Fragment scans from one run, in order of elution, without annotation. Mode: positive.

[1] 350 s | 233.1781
70.054 ... 35
86.067 ... 4
120.114 ... 12
136.026 ... 55
147.042 ... 5
164.057 ... 13
188.129 ... 100
189.119 ... 11
205.142 ... 22
206.094 ... 4

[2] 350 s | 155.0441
113.132 ... 100
127.122 ... 15
137.052 ... 24

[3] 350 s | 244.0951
127.072 ... 32
155.041 ... 100
187.101 ... 10
198.144 ... 4
226.088 ... 22
227.103 ... 12

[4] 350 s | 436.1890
209.085 ... 5
226.155 ... 6
261.008 ... 5
265.149 ... 7
317.169 ... 5
321.173 ... 5
323.206 ... 6
355.108 ... 5
361.079 ... 5
364.180 ... 6
365.344 ... 10
367.218 ... 100
368.126 ... 12
369.033 ... 4
377.017 ... 5
390.333 ... 8
391.163 ... 12
392.212 ... 11
393.255 ... 13
400.255 ... 5
405.783 ... 6
407.170 ... 12
408.270 ... 67
409.115 ... 18
413.137 ... 7
417.117 ... 16
418.125 ... 45
419.097 ... 34

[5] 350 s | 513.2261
283.098 ... 19
286.177 ... 16
310.914 ... 3
313.223 ... 16
341.216 ... 12
342.250 ... 4
357.259 ... 11
368.135 ... 13
382.250 ... 16
396.143 ... 71
396.856 ... 4
398.290 ... 5
400.187 ... 22
410.163 ... 5
414.090 ... 7
467.240 ... 10
468.145 ... 13
485.212 ... 47
486.163 ... 8
495.215 ... 100
496.186 ... 19

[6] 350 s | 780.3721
456.246 ... 13
567.278 ... 11
606.156 ... 10
624.312 ... 15
665.220 ... 47
666.368 ... 23
704.377 ... 12
705.594 ... 13
714.200 ... 22
726.142 ... 12
730.692 ... 12
735.304 ... 9
743.283 ... 21
744.199 ... 40
745.228 ... 29
751.252 ... 12
752.178 ... 10
755.637 ... 65
756.412 ... 15
757.185 ... 25
758.138 ... 17
761.344 ... 86
762.259 ... 100
763.254 ... 40
764.238 ... 9
770.986 ... 60
771.687 ... 19
772.292 ... 18

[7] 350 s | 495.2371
254.047 ... 4
307.004 ... 3
311.179 ... 4
351.099 ... 4
380.941 ... 4
382.099 ... 92
383.115 ... 10
392.333 ... 3
393.074 ... 9
396.141 ... 24
408.144 ... 8
421.238 ... 8
424.000 ... 3
438.154 ... 10
450.295 ... 11
466.223 ... 5
467.266 ... 100
468.170 ... 25
477.164 ... 31
478.009 ... 9

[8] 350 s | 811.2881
285.241 ... 16
286.161 ... 8
356.069 ... 4
357.087 ... 4
368.237 ... 10
396.124 ... 28
397.112 ... 6
399.162 ... 11
400.159 ... 3
438.167 ... 4
452.116 ... 3
456.240 ... 6
481.245 ... 10
482.262 ... 4
499.300 ... 16
509.190 ... 52
510.194 ... 11
526.225 ... 6
527.200 ... 100
528.195 ... 19
640.335 ... 5
641.255 ... 6
679.280 ... 15
680.190 ... 4
697.256 ... 17
698.175 ... 5
793.317 ... 16
794.278 ... 8

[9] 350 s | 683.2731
370.243 ... 8
398.242 ... 14
399.232 ... 10
438.167 ... 4
481.184 ... 4
495.213 ... 5
509.259 ... 7
513.239 ... 4
524.210 ... 14
527.161 ... 3
552.219 ... 29
553.128 ... 5
566.249 ... 5
584.321 ... 9
608.268 ... 3
612.291 ... 4
637.213 ... 8
638.207 ... 4
647.206 ... 5
655.242 ... 39
656.282 ... 6
664.370 ... 3
665.279 ... 100
666.288 ... 21

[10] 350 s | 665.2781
286.077 ... 9
371.081 ... 4
379.106 ... 3
380.121 ... 5
399.087 ... 10
450.269 ... 3
460.280 ... 4
463.363 ... 3
478.218 ... 11
479.268 ... 5
495.228 ... 7
507.317 ... 3
509.131 ... 13
527.121 ... 4
534.129 ... 12
535.122 ... 6
535.933 ... 3
548.335 ... 3
552.162 ... 15
566.220 ... 42
567.078 ... 15
594.220 ... 6
629.328 ... 5
637.290 ... 100
638.194 ... 23
647.244 ... 92
648.261 ... 17

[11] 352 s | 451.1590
205.038 ... 5
286.165 ... 4
304.138 ... 19
324.031 ... 17
332.094 ... 23
333.045 ... 3
352.103 ... 43
353.109 ... 7
359.204 ... 3
380.075 ... 8
387.164 ... 11
422.215 ... 4
423.170 ... 100
424.124 ... 12
433.211 ... 4
434.155 ... 10

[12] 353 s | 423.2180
120.053 ... 3
166.084 ... 17
202.037 ... 23
203.091 ... 4
205.110 ... 6
222.149 ... 23
230.092 ... 6
247.100 ... 7
257.199 ... 9
285.146 ... 5
286.093 ... 4
304.068 ... 14
324.124 ... 30
349.127 ... 100
350.048 ... 28
352.145 ... 72
353.141 ... 7
359.170 ... 47
360.134 ... 9
405.135 ... 9
406.162 ... 34
407.148 ... 8

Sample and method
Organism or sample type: Trichophyton erinacei
Mass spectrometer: Orbitrap Fusion
Extract: HP-20 resin, acetone eluate
Strain: IMI 101051
Material: culture broth extract
Medium: Sabouraud dextrose broth
Data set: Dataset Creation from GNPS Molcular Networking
